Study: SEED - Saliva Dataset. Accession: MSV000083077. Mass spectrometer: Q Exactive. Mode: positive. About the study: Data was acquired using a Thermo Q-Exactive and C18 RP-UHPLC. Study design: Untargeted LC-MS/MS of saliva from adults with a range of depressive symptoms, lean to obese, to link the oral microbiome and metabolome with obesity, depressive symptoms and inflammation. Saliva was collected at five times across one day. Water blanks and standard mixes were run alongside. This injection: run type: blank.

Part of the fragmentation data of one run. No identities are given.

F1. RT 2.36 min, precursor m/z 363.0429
75.008 4
84.960 6
161.059 4
180.045 4
208.039 31
226.050 16
260.920 4
314.112 4
317.038 7
335.049 27
353.059 100
363.044 47

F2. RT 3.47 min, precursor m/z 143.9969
56.965 3
78.997 4
79.018 10
84.960 74
88.023 7
97.008 13
102.970 13
104.009 3
116.002 2
120.024 25
120.981 5
121.966 10
122.019 100
134.012 3

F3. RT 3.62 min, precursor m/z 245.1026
84.960 8
90.943 5
173.059 38
230.080 26
240.910 12
245.102 100

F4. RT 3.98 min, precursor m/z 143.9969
56.965 4
70.013 3
78.997 3
79.018 14
84.960 79
88.023 7
97.008 14
97.992 3
102.970 15
120.024 19
120.981 6
121.966 12
122.019 100
134.012 3

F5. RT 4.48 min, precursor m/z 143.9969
56.965 3
62.930 2
70.013 3
78.997 3
79.018 22
84.960 79
88.023 11
97.008 10
102.013 2
102.970 14
104.009 3
120.024 18
120.981 5
121.966 16
122.019 100
134.013 3
140.030 3

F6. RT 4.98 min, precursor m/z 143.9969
56.965 5
70.013 7
78.997 3
79.018 29
84.960 75
88.023 19
97.008 10
102.970 14
116.002 3
120.024 14
120.981 6
121.966 22
122.019 100
134.012 4
140.031 3

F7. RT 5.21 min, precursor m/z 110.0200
53.039 2
55.055 3
67.055 3
69.045 3
72.937 3
77.999 11
81.034 6
81.070 3
83.060 2
87.004 100
88.004 5
96.009 9
97.010 3
100.024 3
105.003 3

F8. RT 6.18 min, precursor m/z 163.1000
71.930 4
72.937 36
90.948 13
100.024 4
107.085 2
108.958 2
113.964 100
115.943 2
122.071 4
123.080 2
131.974 42
140.972 4
154.990 2
163.098 34

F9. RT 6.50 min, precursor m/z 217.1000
80.948 100
81.961 45
91.065 46

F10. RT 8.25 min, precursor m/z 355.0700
57.070 2
61.011 10
62.990 3
71.086 3
73.047 33
75.027 9
77.006 4
79.021 11
80.948 3
91.057 100
91.920 2
93.037 14
95.016 27
103.075 4
117.073 13
131.089 16
225.740 2
268.979 11
285.009 49
303.018 5
308.900 3
313.293 7
331.303 4
355.070 37

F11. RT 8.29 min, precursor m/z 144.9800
62.930 17
103.956 11
121.966 100
144.982 5

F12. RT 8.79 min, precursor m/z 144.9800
62.929 19
103.956 12
121.966 100
144.982 5

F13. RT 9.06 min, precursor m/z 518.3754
86.106 5
216.126 5
301.136 5
305.130 30
306.135 5
361.193 100
362.197 8
417.255 39
418.257 7
473.317 22

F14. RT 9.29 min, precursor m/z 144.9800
62.929 19
103.956 11
121.966 100
144.982 6

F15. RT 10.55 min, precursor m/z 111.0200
88.004 100
89.002 23
97.009 55
98.007 17
